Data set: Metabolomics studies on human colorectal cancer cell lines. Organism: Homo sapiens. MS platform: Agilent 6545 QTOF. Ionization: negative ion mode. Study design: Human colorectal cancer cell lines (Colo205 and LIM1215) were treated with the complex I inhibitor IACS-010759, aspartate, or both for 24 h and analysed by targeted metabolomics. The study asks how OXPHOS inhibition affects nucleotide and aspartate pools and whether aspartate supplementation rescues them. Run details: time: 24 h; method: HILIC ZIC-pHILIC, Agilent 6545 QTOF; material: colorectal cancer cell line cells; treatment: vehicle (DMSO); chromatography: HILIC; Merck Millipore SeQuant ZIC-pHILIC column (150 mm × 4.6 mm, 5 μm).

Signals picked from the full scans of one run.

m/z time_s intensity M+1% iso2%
379.932 413 1.9e3 - -
1044.932 413 1.9e3 - -
471.966 413 5.6e3 - -
544.992 413 3.2e3 - -
154.087 413 2.3e3 - -
416.111 414 3.6e3 - -
90.010 415 7.4e3 - -
435.105 415 6.5e3 - -
130.993 415 5.4e3 - -
434.099 416 4.8e3 - -
131.007 416 3.3e3 - -
716.552 416 2.0e3 - -
265.148 417 2.6e3 - -
164.003 417 2.1e3 - -
256.236 417 1.9e3 - -
329.114 417 1.8e3 - -
90.021 417 4.1e3 - -
352.098 418 8.3e3 - -
194.989 418 6.7e3 - -
373.083 418 3.0e3 - -
149.994 418 2.1e3 - -
604.849 419 2.8e3 - -
430.973 419 2.5e3 - -
434.123 419 2.3e3 - -
994.935 419 2.0e3 - -
250.980 420 3.0e3 - -
120.053 421 4.1e3 - -
195.005 421 3.6e3 - -
416.112 421 3.2e3 - -
146.039 421 2.1e3 - -
344.999 422 3.7e3 - -
340.203 422 2.5e3 - -
94.005 423 2.8e3 - -
987.012 423 6.3e3 29 -
163.988 423 3.9e3 - -
389.077 423 2.5e3 - -
96.009 423 2.1e3 - -
293.196 424 3.0e3 - -
581.959 424 2.4e3 - -
339.200 425 7.6e3 - -
325.205 425 6.8e3 - -
87.008 425 3.1e3 - -
235.007 425 2.3e3 - -
373.103 425 1.8e3 - -
311.188 425 7.5e3 - -
198.971 425 5.0e3 - -
339.221 425 4.2e3 - -
250.977 425 2.8e3 - -
258.940 425 2.7e3 - -
122.968 426 2.9e3 - -
112.999 426 2.4e3 - -
380.904 426 2.0e3 - -
471.965 427 6.4e3 - -
258.921 427 6.1e3 - -
326.187 427 3.5e3 - -
312.171 427 3.1e3 - -
302.929 427 3.0e3 - -
242.961 427 2.7e3 - -
197.958 427 2.6e3 - -
196.028 428 5.7e3 - -
112.985 428 5.2e3 - -
220.936 428 3.1e3 - -
245.918 428 2.5e3 - -
764.555 428 2.1e3 - -
242.980 428 1.8e3 - -
164.984 428 7.1e3 - -
165.000 428 3.9e3 - -
196.045 428 2.8e3 - -
138.988 428 1.9e3 - -
114.936 429 3.0e3 - -
295.002 429 2.3e3 - -
380.999 429 2.2e3 - -
649.807 429 1.9e3 - -
66.010 430 6.7e3 - -
375.030 430 5.4e3 - -
281.003 430 3.6e3 - -
375.054 430 3.1e3 - -
147.043 430 2.9e3 - -
241.162 430 2.7e3 - -
391.004 430 2.0e3 - -
297.191 430 7.5e3 - -
115.076 430 7.5e3 - -
388.969 430 7.4e3 - -
244.985 430 7.1e3 - -
241.143 430 5.2e3 - -
729.087 430 4.8e3 40 -
173.080 430 4.4e3 - -
83.050 430 4.3e3 - -
101.061 430 4.0e3 - -
388.991 430 3.7e3 - -
152.987 430 3.7e3 - -
181.006 430 3.5e3 - -
245.004 430 3.5e3 - -
115.040 430 3.4e3 - -
300.120 430 3.3e3 - -
199.061 430 3.0e3 - -
260.128 430 2.8e3 - -
153.002 430 2.8e3 - -
242.174 430 2.5e3 - -
99.045 430 2.1e3 - -
115.090 430 2.1e3 - -
228.160 430 2.0e3 - -
214.144 431 7.9e3 - -
171.030 431 7.7e3 - -
243.158 431 7.3e3 - -
156.997 431 7.3e3 - -
1030.353 431 7.2e3 51 -
192.066 431 7.2e3 - -
187.061 431 7.0e3 - -
143.021 431 7.0e3 - -
200.129 431 6.5e3 - -
341.159 431 6.1e3 27 -
203.092 431 6.1e3 - -
243.124 431 5.7e3 - -
261.133 431 5.7e3 - -
303.166 431 5.5e3 - -
127.053 431 5.4e3 - -
157.050 431 5.2e3 - -
171.065 431 5.2e3 - -
188.092 431 4.7e3 - -
245.102 431 4.5e3 - -
143.035 431 4.5e3 - -
231.087 431 4.5e3 - -
156.005 431 4.4e3 - -
201.076 431 4.3e3 - -
157.012 431 4.3e3 - -
309.101 431 4.2e3 - -
214.163 431 3.8e3 - -
257.139 431 3.7e3 - -
143.071 431 3.6e3 - -
317.157 431 3.5e3 - -
233.102 431 3.5e3 - -
200.146 431 3.3e3 - -
345.155 431 3.3e3 - -
229.070 431 3.3e3 - -
66.020 431 3.2e3 - -
213.077 431 3.2e3 - -
172.986 431 3.2e3 - -
203.110 431 3.1e3 - -
155.071 431 3.0e3 - -
148.044 431 3.0e3 - -
185.081 431 2.9e3 - -
216.142 431 2.9e3 - -
211.096 431 2.8e3 - -
373.078 431 2.7e3 - -
261.154 431 2.7e3 - -
943.529 431 2.7e3 - -
260.149 431 2.7e3 - -
290.990 431 2.6e3 - -
243.086 431 2.6e3 - -
96.961 431 2.5e3 - -
138.020 431 2.5e3 - -
359.169 431 2.5e3 - -
89.024 431 2.4e3 - -
217.072 431 2.3e3 - -
127.076 431 2.2e3 - -
284.150 431 2.1e3 - -
87.020 431 2.1e3 - -
915.500 431 2.0e3 - -
142.051 431 2.0e3 - -
337.161 431 1.9e3 - -
262.143 431 1.8e3 - -
287.150 431 1.8e3 - -
129.055 432 8.3e3 - -
173.061 432 7.9e3 - -
99.009 432 6.3e3 - -
188.052 432 5.5e3 - -
216.124 432 5.1e3 - -
144.045 432 5.1e3 - -
125.005 432 4.7e3 - -
129.070 432 4.5e3 - -
99.021 432 4.3e3 - -
174.023 432 4.2e3 - -
215.092 432 4.2e3 - -
189.093 432 4.0e3 - -
296.082 432 4.0e3 - -
158.082 432 3.8e3 - -
267.090 432 3.7e3 - -
331.138 432 3.5e3 - -
203.056 432 3.4e3 - -
217.108 432 3.4e3 - -
185.046 432 3.4e3 - -
514.672 432 3.1e3 - -
182.012 432 3.0e3 - -
231.133 432 3.0e3 - -
79.958 432 2.9e3 - -
246.135 432 2.9e3 - -
259.118 432 2.9e3 - -
275.113 432 2.8e3 - -
388.198 432 2.7e3 - -
226.108 432 2.6e3 - -
230.138 432 2.6e3 - -
131.035 432 2.6e3 - -
319.140 432 2.5e3 - -
144.062 432 2.5e3 - -
215.109 432 2.5e3 - -
183.065 432 2.4e3 - -
344.150 432 2.4e3 - -
113.060 432 2.3e3 - -
217.125 432 2.3e3 - -
96.976 432 2.1e3 - -
257.102 432 2.1e3 - -
265.146 432 2.0e3 - -
317.124 432 1.9e3 - -
444.997 432 4.0e3 - -
239.157 434 3.8e3 - -
792.535 436 2.0e3 - -
339.221 438 2.0e3 - -
247.460 439 3.5e3 - -
297.174 439 2.2e3 - -
544.993 441 2.1e3 - -
60.010 441 2.0e3 - -
217.082 442 1.8e3 - -
373.087 443 1.9e3 - -
357.931 443 1.9e3 - -
250.975 444 2.4e3 - -
344.062 444 1.9e3 - -
293.197 444 2.5e3 - -
380.998 446 1.8e3 - -
436.109 447 2.6e3 - -
265.147 447 2.1e3 - -
594.990 448 2.0e3 - -
189.036 448 2.0e3 - -
267.091 448 2.9e3 - -
498.978 450 2.6e3 - -
250.977 450 2.2e3 - -
471.966 450 3.7e3 - -
693.971 450 2.2e3 - -
379.931 450 1.9e3 - -
220.936 450 1.8e3 - -
326.031 452 2.3e3 - -
342.026 453 2.4e3 - -
137.050 453 1.8e3 - -
253.018 454 1.9e3 - -
416.112 455 2.6e3 - -
239.160 455 3.0e3 - -
81.046 455 1.8e3 - -
339.220 456 2.4e3 - -
163.988 456 2.3e3 - -
373.083 456 2.3e3 - -
434.124 456 2.1e3 - -
828.989 457 3.0e3 - -
180.034 457 2.0e3 - -
137.036 457 3.1e3 - -
603.987 457 2.6e3 - -
471.966 459 3.5e3 - -
391.093 459 2.1e3 - -
191.082 461 4.7e3 - -
177.039 461 4.5e3 - -
80.965 461 2.9e3 - -
112.028 461 2.8e3 - -
191.099 461 2.1e3 - -
134.006 462 5.4e3 - -
436.110 462 2.5e3 - -
247.453 463 3.5e3 - -
494.993 463 2.6e3 - -
250.977 463 2.4e3 - -
295.003 463 1.9e3 - -
195.005 463 1.8e3 - -
144.061 464 2.0e3 - -
168.082 469 3.8e3 - -
434.122 469 2.0e3 - -
416.111 469 3.3e3 - -
84.021 470 2.6e3 - -
336.898 471 1.9e3 - -
168.066 472 7.3e3 - -
603.988 472 3.0e3 - -
326.187 472 2.5e3 - -
154.036 473 1.9e3 - -
112.015 473 5.5e3 - -
444.996 473 3.5e3 - -
132.938 473 1.9e3 - -
471.965 475 3.8e3 - -
247.451 475 3.5e3 - -
594.989 475 1.9e3 - -
352.098 476 6.7e3 - -
166.070 476 2.2e3 - -
165.000 476 1.9e3 - -
418.099 477 3.3e3 - -
138.019 477 2.1e3 - -
253.019 477 1.9e3 - -
120.053 479 4.8e3 - -
331.001 480 2.0e3 - -
183.012 480 1.8e3 - -
436.110 481 3.5e3 - -
434.125 481 2.0e3 - -
444.997 482 3.3e3 - -
169.098 483 1.9e3 - -
138.019 484 1.9e3 - -
789.989 484 1.8e3 - -
189.032 485 2.1e3 - -
344.040 487 4.3e3 - -
418.098 488 3.5e3 - -
253.017 489 2.2e3 - -
560.900 490 8.2e3 - -
247.453 490 3.5e3 - -
594.991 490 2.0e3 - -
344.062 491 2.7e3 - -
379.931 491 1.8e3 - -
136.992 492 2.7e3 - -
163.988 494 1.8e3 - -
195.005 494 1.8e3 - -
331.001 494 2.3e3 - -
394.998 495 3.4e3 - -
293.197 496 2.2e3 - -
137.007 496 1.9e3 - -
295.003 497 1.9e3 - -
233.039 498 2.0e3 - -
98.956 498 1.8e3 - -
120.053 499 4.4e3 - -
498.979 499 2.6e3 - -
336.897 499 1.9e3 - -
96.978 499 2.0e3 - -
434.122 501 2.2e3 - -
281.002 501 3.4e3 - -
498.953 503 5.6e3 - -
138.019 503 1.8e3 - -
416.111 504 3.4e3 - -
322.098 504 2.3e3 - -
198.971 504 2.2e3 - -
498.978 505 3.0e3 - -
172.098 505 2.1e3 - -
544.991 507 2.2e3 - -
242.961 508 2.1e3 - -
250.980 509 1.9e3 - -
560.899 511 8.2e3 - -
603.988 511 2.7e3 - -
331.001 511 2.5e3 - -
416.112 511 3.1e3 - -
339.221 511 2.7e3 - -
217.119 512 2.2e3 - -
418.101 513 3.2e3 - -
189.036 513 2.1e3 - -
322.098 513 4.3e3 - -
79.958 513 1.9e3 - -
434.123 513 1.8e3 - -
120.053 515 4.5e3 - -
344.062 516 2.8e3 - -
220.936 517 2.0e3 - -
169.098 518 2.3e3 - -
436.111 519 2.9e3 - -
603.986 519 2.6e3 - -
436.087 520 6.3e3 - -
434.124 520 2.1e3 - -
312.172 521 2.6e3 - -
544.296 521 1.9e3 - -
344.041 522 3.9e3 - -
99.045 522 2.0e3 - -
594.990 522 1.9e3 - -
373.083 522 2.8e3 - -
247.455 523 3.5e3 - -
1007.002 523 2.4e3 - -
251.031 523 2.0e3 - -
253.019 524 2.3e3 - -
195.005 524 2.0e3 - -
400.055 524 3.1e3 - -
191.016 526 2.1e3 - -
187.078 526 6.9e3 - -
394.998 526 3.6e3 - -
297.172 526 2.2e3 - -
267.159 526 2.0e3 - -
325.205 527 5.1e3 - -
111.015 527 1.9e3 - -
247.452 529 3.3e3 - -
250.976 530 2.4e3 - -
471.966 532 3.9e3 - -
113.024 532 2.8e3 - -
247.456 533 3.3e3 - -
498.978 534 2.8e3 - -
391.094 534 2.2e3 - -
295.003 534 2.0e3 - -
436.109 535 3.5e3 - -
87.009 536 2.9e3 - -
560.899 536 7.7e3 - -
434.099 536 4.9e3 - -
231.005 536 4.3e3 - -
120.053 537 4.5e3 - -
353.101 537 2.6e3 - -
594.989 537 1.9e3 - -
394.998 539 3.8e3 - -
189.034 540 2.7e3 - -
96.978 540 2.3e3 - -
247.460 541 3.3e3 - -
331.001 541 2.6e3 - -
118.016 541 1.9e3 - -
297.153 542 4.4e3 - -
594.989 542 2.1e3 - -
498.979 543 2.7e3 - -
344.041 544 4.5e3 - -
344.062 544 2.8e3 - -
347.104 545 2.4e3 - -
373.086 545 2.4e3 - -
344.045 548 4.7e3 - -
258.941 549 2.3e3 - -
434.123 550 2.4e3 - -
380.998 550 1.9e3 - -
233.020 551 5.2e3 - -
231.002 551 4.2e3 - -
418.098 551 3.6e3 - -
195.050 551 2.0e3 - -
